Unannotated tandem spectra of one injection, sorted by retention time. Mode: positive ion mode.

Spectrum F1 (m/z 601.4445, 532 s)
315.1561 63
317.1714 999
318.1760 212
319.1772 42
601.4399 168

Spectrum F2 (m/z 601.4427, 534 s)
315.1535 37
317.1713 999
318.1740 216
319.1780 47
599.4243 33
601.4410 133

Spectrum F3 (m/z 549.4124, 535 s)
107.9697 34
112.0892 53
154.1334 37
163.0836 34
207.1005 40
235.1368 71
236.1314 41
261.1232 52
261.1496 84
262.1467 101
263.1610 249
265.1377 50
291.1903 173
292.1875 39
313.1837 92
314.1725 36
497.2975 35
531.4175 46
546.4182 49
547.3603 79
547.4084 101
549.4086 999

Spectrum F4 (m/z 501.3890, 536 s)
158.9655 58
184.8851 80
195.1428 58
201.0846 313
215.0915 51
217.1195 999
218.1242 266
226.9273 58
226.9509 95
245.1532 54
252.8824 52
282.1498 52
345.1461 48
498.4226 58
499.3736 143
501.3885 539

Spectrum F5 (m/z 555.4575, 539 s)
137.0420 20
158.9709 20
214.0062 21
261.1530 20
264.1874 24
273.1596 46
275.0936 21
275.1437 20
312.1680 27
313.1743 142
314.1890 25
315.1960 22
552.3669 21
552.6055 24
553.3738 47
553.4493 53
553.6142 21
555.4563 999

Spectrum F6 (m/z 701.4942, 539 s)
184.0302 36
184.0740 277
226.9500 111
237.1147 37
281.2331 36
283.2661 37
317.1813 42
333.1765 35
387.2075 38
401.2303 48
415.2039 113
416.2059 37
417.2250 618
418.1669 51
418.2272 117
419.2238 68
444.8520 36
631.4572 48
699.4124 75
699.4738 276
699.5821 63
701.4921 999

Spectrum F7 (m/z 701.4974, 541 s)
158.9662 156
167.0656 81
184.0732 303
226.9485 151
317.1725 153
387.1206 80
401.1824 99
415.1635 105
415.2006 122
416.1878 78
417.1302 106
417.2260 614
418.2255 130
419.2461 89
447.2821 89
543.3962 72
561.4981 82
635.4406 93
665.4788 83
698.5004 92
699.4824 385
701.4996 999

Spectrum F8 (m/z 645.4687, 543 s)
159.0767 36
233.0787 145
249.1062 43
257.1257 32
267.1565 40
331.1561 31
333.1073 41
333.1650 406
334.1607 44
335.1820 53
357.2128 50
359.1919 40
361.1890 49
361.2405 55
362.2066 40
387.2520 52
389.2254 46
642.4725 46
643.3375 93
643.4416 341
643.5820 49
645.4677 999

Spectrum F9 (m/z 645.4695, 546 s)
109.1063 53
207.1058 35
210.0772 35
233.0771 135
317.1777 41
331.1490 86
333.1593 184
335.1813 43
345.2054 65
359.1770 55
361.1971 42
387.2610 38
389.2189 63
445.3110 58
607.3903 43
642.2270 53
643.2411 34
643.3058 46
643.3597 86
643.4337 483
643.6323 45
645.4662 999

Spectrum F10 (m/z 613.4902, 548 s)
109.1025 30
207.1436 45
233.1106 35
278.1520 31
301.1397 196
302.1314 33
303.1237 43
315.1461 35
317.1682 999
318.1659 147
328.1774 31
329.0471 31
329.1956 123
331.1869 50
333.1547 36
333.2032 58
357.2072 55
411.3661 34
611.4251 61
611.4567 96

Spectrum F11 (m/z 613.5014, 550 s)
128.9531 19
175.1017 19
176.9444 20
195.0957 18
301.1407 133
302.1352 25
303.1488 47
317.1721 286
318.1720 74
327.1934 26
329.2079 220
330.1661 24
330.2151 58
331.1873 47
331.2197 30
333.2049 71
357.1908 26
549.4098 23
610.4620 19
611.4586 27
611.4891 29
613.4946 999

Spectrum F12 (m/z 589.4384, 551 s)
176.0685 38
216.9210 35
227.2636 35
275.1203 78
275.1449 79
276.1357 37
277.1569 37
303.1481 51
303.1929 82
305.1726 141
331.1806 60
332.2097 39
333.2043 676
334.2043 162
385.3005 56
586.4467 47
587.4196 99
587.4578 190
589.4444 999

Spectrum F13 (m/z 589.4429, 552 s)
139.0218 51
169.1334 62
184.8687 53
184.8867 89
216.9324 61
226.9467 50
261.1372 127
267.0480 52
274.0565 62
275.1629 70
299.9785 49
303.1372 80
303.1910 143
305.1451 102
305.1728 107
307.1928 56
333.2039 672
334.2066 157
446.3677 51
587.4351 407
589.4387 999

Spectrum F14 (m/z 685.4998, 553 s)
399.2048 59
401.2284 999
402.2280 208
403.2270 56
683.4535 47
683.4951 59
685.4992 290

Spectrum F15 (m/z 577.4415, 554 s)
102.1323 30
123.0453 32
152.0430 33
158.9538 32
164.9181 37
234.1181 44
261.1490 45
263.0925 35
263.1205 32
263.1646 51
279.1704 30
289.1784 52
291.1909 694
292.1455 47
292.1936 71
293.1718 43
294.1964 44
295.2275 34
466.1617 31
575.3435 43
575.4302 242
577.4380 999

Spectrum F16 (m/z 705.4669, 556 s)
184.0711 75
226.9549 39
418.2310 42
419.2523 50
448.2947 36
637.2885 33
637.4771 999
638.3865 31
638.4845 653
639.4845 105
640.4921 42
645.4532 39
701.4960 39
702.4915 131
703.4215 54
703.5078 134
703.5872 70

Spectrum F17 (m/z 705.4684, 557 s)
184.0679 50
211.0965 31
226.9558 38
359.2635 37
417.2129 32
419.2680 36
637.4831 999
638.3118 34
638.4860 276
639.4943 74
640.4552 35
702.4883 114
703.5045 241

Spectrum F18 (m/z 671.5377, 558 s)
221.1152 54
345.2003 21
349.0572 31
361.1758 19
361.2386 22
385.1410 27
385.2043 54
386.2028 33
386.2474 28
387.1897 21
389.2364 43
417.2638 22
473.3635 19
535.4379 34
536.3683 20
629.3409 24
630.3715 30
635.4750 44
636.5226 26
669.4413 57
669.4825 49
671.5394 999

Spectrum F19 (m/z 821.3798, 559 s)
164.0098 93
184.0724 255
189.1062 59
204.9873 74
226.9635 127
249.1240 58
317.1809 67
349.0567 59
497.3533 102
567.3456 59
653.4588 57
687.4662 56
749.5289 59
781.6376 107
817.5361 77
817.5895 266
817.6793 100
818.4257 61
818.5821 176
818.6439 110
819.5443 159
821.3774 999

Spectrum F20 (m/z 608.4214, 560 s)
134.9977 41
179.0686 26
200.9511 124
327.1843 38
337.9476 29
355.2022 27
457.2451 30
569.3842 141
570.4002 38
576.4707 31
605.4585 79
606.4738 56
608.4204 999

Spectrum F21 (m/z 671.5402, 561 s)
221.1156 41
333.1584 48
345.2046 55
347.2530 34
361.1979 35
361.2287 32
385.1591 58
385.2353 335
386.2370 87
387.2201 99
389.2337 100
417.2572 57
473.3672 37
535.4037 47
535.4386 32
585.5632 31
629.3816 92
635.5208 62
668.4827 36
669.4224 76
669.4952 157
671.5461 999

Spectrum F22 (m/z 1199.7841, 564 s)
219.1721 18
621.3018 16
1196.8319 15
1197.7601 35
1199.7852 999

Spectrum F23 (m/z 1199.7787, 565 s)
563.2540 14
729.2712 16
898.5778 17
954.5767 15
1197.7372 31
1197.7914 27
1199.7883 999

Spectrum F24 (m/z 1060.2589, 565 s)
167.0560 88
221.0870 116
225.0441 176
239.0911 185
240.0991 71
241.0995 94
297.0883 57
299.0630 134
300.0598 112
301.0652 107
355.0722 241
356.0705 152
357.0784 136
358.0703 88
359.0287 111
360.0197 54
361.0338 87
370.1152 56
416.0263 60
417.0286 58
431.0840 150
1060.2617 999

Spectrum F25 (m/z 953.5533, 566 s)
163.1120 133
205.1238 79
206.0193 113
290.0428 407
291.0478 87
308.0531 266
326.0590 999
563.1661 118
563.2264 353
564.1793 74
564.2358 155
619.2744 260
620.2975 72
649.4883 83
649.5348 107
675.2999 73
675.3493 109
676.3568 108
731.4055 99
732.4109 106
747.5038 69
949.6237 82

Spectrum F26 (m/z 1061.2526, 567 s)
167.0508 46
225.0472 61
226.9565 76
239.0912 104
251.0941 46
259.1528 46
259.1712 51
299.0618 60
300.0574 65
301.0605 61
355.0638 71
356.0730 74
357.0697 105
358.0692 53
431.0424 49
480.8250 53
924.5625 45
1058.7971 53
1059.0513 51
1059.2552 784
1059.3831 41
1061.2565 999

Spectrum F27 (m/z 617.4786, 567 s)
226.9538 50
275.1290 47
303.1549 47
305.0655 36
305.1286 61
305.1682 127
306.1627 52
307.2521 34
331.1862 61
331.2144 36
333.1991 999
334.1651 79
334.2118 77
335.2056 50
361.1708 86
361.2293 378
362.2371 131
513.4169 47
614.5250 37
615.4594 126
615.5447 35
617.4777 299

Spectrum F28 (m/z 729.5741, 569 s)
129.0712 26
158.9556 27
184.0635 88
184.0799 86
361.1617 28
361.2410 41
362.2283 37
399.2258 27
417.2161 102
418.2347 30
431.2508 36
443.2852 32
445.2782 47
583.4631 25
585.5259 28
685.4314 77
686.4165 51
726.5408 33
727.4375 37
727.5257 91
727.6380 29
729.5835 999

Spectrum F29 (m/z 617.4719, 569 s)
191.9458 40
247.0915 49
275.1211 116
305.1445 83
305.1633 101
317.1660 62
319.1822 59
322.2990 52
331.1901 109
333.2026 999
334.1735 66
334.2116 168
335.1360 43
361.2340 353
362.2002 51
362.2385 169
373.9444 40
475.8810 40
549.4064 44
615.4561 190
615.5710 96
617.4690 278

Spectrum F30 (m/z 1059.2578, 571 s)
149.0470 48
167.0434 69
221.0881 62
225.0402 125
239.0947 297
240.0965 61
241.0894 106
295.1055 100
299.0587 371
300.0619 191
301.0052 53
301.0601 139
355.0688 338
356.0622 151
357.0565 138
359.0152 109
359.0349 123
360.0205 67
429.0804 88
430.0836 70
431.0660 48
1059.2618 999

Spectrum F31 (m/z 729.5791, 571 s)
152.0747 28
157.0841 29
184.0693 79
211.0584 30
279.1192 33
288.1512 33
335.1638 31
343.2032 36
361.1871 38
361.2257 62
362.2327 37
417.2187 120
418.2253 40
442.3404 31
447.2863 45
587.5420 32
685.4069 76
685.4438 62
686.4420 31
727.5342 99
727.6730 65
729.5889 999

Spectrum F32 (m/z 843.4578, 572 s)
158.9646 999
226.9520 843
240.9858 41
274.1690 39
292.3247 49
362.8836 36
501.3109 41
519.4272 37
549.3295 37
639.4070 45
639.5016 415
640.3566 36
640.4957 207
641.4373 76
641.5065 50
839.6327 46
839.7256 36
841.6255 76
841.7277 42

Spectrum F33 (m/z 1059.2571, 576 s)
149.0482 52
167.0565 110
221.0806 55
225.0457 132
239.0986 215
240.1013 111
241.0969 91
285.0098 53
299.0599 218
300.0536 83
301.0567 107
355.0659 258
356.0707 119
357.0674 179
359.0306 151
360.0267 59
361.0256 84
415.0357 56
429.0903 78
430.0967 58
503.1078 56
1059.2584 999

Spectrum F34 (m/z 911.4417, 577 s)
158.9648 336
226.9501 999
294.9402 144
639.5246 41

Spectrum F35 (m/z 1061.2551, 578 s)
167.0584 32
225.0414 55
226.9502 46
239.0942 50
240.0935 52
241.0950 34
243.9436 31
297.1093 32
299.0608 48
300.0587 46
301.0633 52
355.0651 61
356.0660 60
357.0625 55
358.0704 39
373.0786 32
1059.0868 71
1059.2567 999
1061.2515 866

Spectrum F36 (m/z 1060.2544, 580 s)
221.0912 27
225.0423 37
226.9564 29
239.0938 161
240.0972 41
241.0939 50
299.0605 108
300.0620 86
301.0564 57
355.0643 120
356.0670 63
357.0578 83
358.0636 32
359.0215 38
360.0313 36
361.0069 30
417.0389 42
429.0844 56
430.0931 50
431.0891 43
432.0781 45
1060.2556 999

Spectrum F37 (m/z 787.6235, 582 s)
120.9676 67
146.9847 66
164.0094 198
184.0732 999
185.0697 91
226.9500 32
341.3034 43
377.1595 33
649.4803 73
649.5197 104
650.4986 36
747.4914 40
784.5885 35
785.4828 30
785.5308 33
785.5946 81
787.6118 291

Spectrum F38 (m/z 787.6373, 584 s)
120.9647 45
123.0946 44
124.0664 35
124.0835 82
125.0874 37
146.9854 31
164.0112 38
184.0312 39
184.0728 999
185.0769 72
341.3022 46
417.2521 30
495.2645 37
501.2851 34
551.3230 40
627.5348 48
649.5166 163
650.5075 63
747.4963 73
748.5046 32
785.3505 36
785.5630 65

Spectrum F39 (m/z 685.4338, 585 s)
685.4341 999

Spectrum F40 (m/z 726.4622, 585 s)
685.4348 999
686.4377 442
687.4431 105

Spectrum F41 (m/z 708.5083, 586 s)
439.1990 209
440.1960 46
495.2654 992
496.2634 216
497.2626 53
551.1641 31
551.3226 999
552.3315 410
553.3318 53
607.3892 815
608.2955 37
608.3898 318
609.3837 87
639.4545 139
639.4943 278
640.4952 158
663.4501 426
664.4570 251
665.4592 55
687.4766 46
706.5815 73
708.5099 44

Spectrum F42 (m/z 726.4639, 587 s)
685.4344 999
686.4379 446
687.4418 106

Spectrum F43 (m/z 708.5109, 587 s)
439.2003 254
440.2028 48
495.2569 875
496.1957 78
496.2668 380
497.2652 71
551.2423 121
551.3268 999
552.3290 458
607.2779 74
607.3936 712
608.4038 242
609.4001 60
639.4177 50
639.4938 227
640.4941 134
663.4545 425
664.4548 252
665.4617 97
705.5466 65
706.5040 47
706.5899 206

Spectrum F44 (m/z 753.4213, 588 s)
158.9679 74
184.0733 64
469.2980 32
470.2916 30
495.2659 110
551.3301 62
607.3926 40
615.4919 999
616.3815 53
616.4177 59
616.4985 485
617.4963 103
685.4324 451
686.4278 196
687.4561 65
751.5912 33

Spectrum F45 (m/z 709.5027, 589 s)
325.2039 36
401.2221 77
439.2069 59
495.2576 206
496.2654 60
551.2374 52
551.3288 224
552.3312 76
607.3811 140
608.3929 89
609.3963 34
639.4915 57
640.4675 35
641.3696 39
641.5086 999
642.5177 353
643.5126 112
663.4483 82
707.5658 48

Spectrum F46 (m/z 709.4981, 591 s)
495.2681 102
496.2683 45
551.3240 78
552.3337 40
607.3874 97
608.3979 39
639.5149 31
641.3519 39
641.5062 999
642.5085 471
643.5075 87
663.4271 31

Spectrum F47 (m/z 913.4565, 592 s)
158.9638 256
226.9500 999
227.9579 51
294.9409 116
641.5170 75
780.5066 32
911.6613 38

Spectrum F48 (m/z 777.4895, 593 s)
125.1195 30
146.9789 75
158.9741 31
184.0775 180
337.2664 36
495.2530 35
499.2692 38
519.3530 48
597.4814 51
639.4953 41
640.4791 55
641.5082 999
642.5137 366
643.4666 42
643.5152 116
706.5970 65
775.5779 55

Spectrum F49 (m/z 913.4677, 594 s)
107.9648 31
111.0856 39
158.0227 34
158.9630 318
171.1195 47
191.0302 38
215.1400 32
226.8831 37
226.9519 999
294.9353 119
333.2089 35
558.3623 31
611.5572 44
641.4976 31
641.5380 52
642.4907 31
721.4697 31
780.5400 48
797.5631 31
910.6418 88
911.5824 57
911.7339 35

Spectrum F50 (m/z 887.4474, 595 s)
129.9759 62
158.9627 375
159.9673 55
224.1141 53
226.9091 109
226.9487 999
227.9490 109
254.2440 62
270.9645 55
294.9340 119
301.2166 63
364.3153 54
431.3132 53
447.3351 62
616.5075 73
685.3896 62
685.4568 89
694.4662 58
883.8217 68
885.5742 92
885.6588 117
885.7537 109

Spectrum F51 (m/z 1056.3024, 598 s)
167.0568 230
225.0440 313
226.9523 201
239.0944 997
240.0912 169
241.0906 155
281.0548 135
299.0596 756
300.0592 324
301.0616 171
355.0662 999
356.0710 336
357.0653 237
359.0242 318
360.0222 138
373.0785 163
415.0422 125
416.0364 124
429.0849 406
430.0897 148
431.0871 120
503.1073 171

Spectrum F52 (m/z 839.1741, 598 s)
184.0681 95
185.0774 64
216.9265 78
218.9138 114
223.0775 48
226.9491 338
299.0479 51
300.0494 62
301.0525 55
303.0197 61
315.2276 45
355.0675 132
356.0720 65
362.9431 51
418.2535 46
529.3427 93
569.3453 46
706.5916 47
835.6192 69
836.5743 50
836.6707 119
839.1766 999

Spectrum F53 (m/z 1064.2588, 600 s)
226.9520 42
1059.2585 83
1060.0886 67
1060.2555 594
1061.0760 66
1061.2606 999
1062.2596 699
1064.2429 257

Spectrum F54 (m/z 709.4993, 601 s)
200.9456 58
203.0973 77
219.0678 143
233.0796 59
401.2143 66
425.2726 52
440.2211 63
450.2860 60
495.2664 102
496.2562 62
551.3201 79
639.5015 71
641.4888 837
641.5136 999
642.4471 130
642.5172 546
643.4354 80
643.5000 68
682.6624 53
706.5537 90
706.6011 84
707.5503 206

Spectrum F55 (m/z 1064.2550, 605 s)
226.9514 238
294.9344 37
1059.2633 89
1060.2600 591
1060.9633 37
1061.0291 42
1061.0916 126
1061.2529 999
1062.2566 827
1064.2670 179

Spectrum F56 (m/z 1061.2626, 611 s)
158.9614 55
226.9514 148
239.0981 36
240.0957 30
294.9354 39
299.0537 33
300.0421 34
300.0663 45
355.0630 46
356.0661 42
357.0705 54
359.0309 36
360.0310 31
361.0088 40
431.0955 41
1059.0914 75
1059.2563 999
1061.2593 918

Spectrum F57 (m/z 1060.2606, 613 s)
158.9649 47
167.0583 99
225.0380 43
226.0393 31
226.9514 99
239.0898 128
240.0936 55
299.0605 107
300.0638 45
301.0637 53
355.0664 108
356.0705 109
357.0707 64
358.0680 47
359.0194 52
360.0349 40
361.0293 33
375.0921 40
429.0831 36
430.0844 40
505.1106 29
1060.2618 999

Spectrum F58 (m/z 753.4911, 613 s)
158.9261 32
158.9650 58
184.0782 58
201.0986 31
215.1828 39
226.9497 50
289.1079 30
401.2162 33
551.5226 31
616.2859 33
617.5089 999
618.3513 34
618.3871 39
618.4567 138
618.5164 435
619.5218 164
685.4777 32
750.6021 36
751.5829 44

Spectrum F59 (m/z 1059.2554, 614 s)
149.0456 57
158.9627 56
167.0547 76
225.0407 169
226.9493 187
239.0921 149
240.0948 70
299.0548 250
300.0541 82
355.0672 308
356.0697 119
357.0627 179
359.0343 103
360.0296 58
361.0310 71
373.0795 62
415.0399 81
429.0720 64
430.0884 92
431.0938 52
505.1063 56
1059.2584 999

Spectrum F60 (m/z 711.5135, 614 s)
111.1162 32
327.2250 110
401.2553 31
641.5054 89
642.4944 34
643.3553 46
643.5239 999
644.5223 371
645.4318 32
645.5294 102
646.5593 32

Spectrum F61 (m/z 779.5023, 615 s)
98.9876 42
146.9793 188
158.9659 54
184.0731 684
216.9323 38
356.0710 33
395.8875 48
445.2798 33
575.4734 47
598.4719 37
641.5162 66
642.4948 40
643.3881 49
643.4221 60
643.5213 999
644.4108 38
644.5220 478
645.5358 235
668.5785 32
721.4909 56
722.4694 39
777.5210 33

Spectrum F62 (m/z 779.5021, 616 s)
121.1003 40
125.1321 50
146.9795 108
158.9590 38
184.0719 760
200.9508 48
252.2613 37
575.5015 38
597.4819 99
598.4923 52
599.4989 44
641.5129 80
642.4856 38
643.3923 51
643.5201 999
644.4255 56
644.5207 354
645.5476 133
721.4634 44
721.6112 41
777.5391 51
777.5786 63

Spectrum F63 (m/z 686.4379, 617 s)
121.1066 73
221.0703 96
225.0441 156
226.9497 72
239.0942 137
284.9945 75
299.0675 110
301.1292 72
317.1282 71
317.1731 225
355.0346 79
359.0166 247
360.0271 76
418.9809 91
617.4044 114
617.5056 879
618.4818 348
618.5156 350
619.5209 193
684.5216 80
684.6105 76
686.4401 999

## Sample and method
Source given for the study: animalia
MS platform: maXis
Preparation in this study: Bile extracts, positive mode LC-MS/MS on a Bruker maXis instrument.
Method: positive mode LC-MS/MS, maXis
Material: bile
Study: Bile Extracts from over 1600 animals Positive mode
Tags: Bile Acids, Animals, Bile Salts
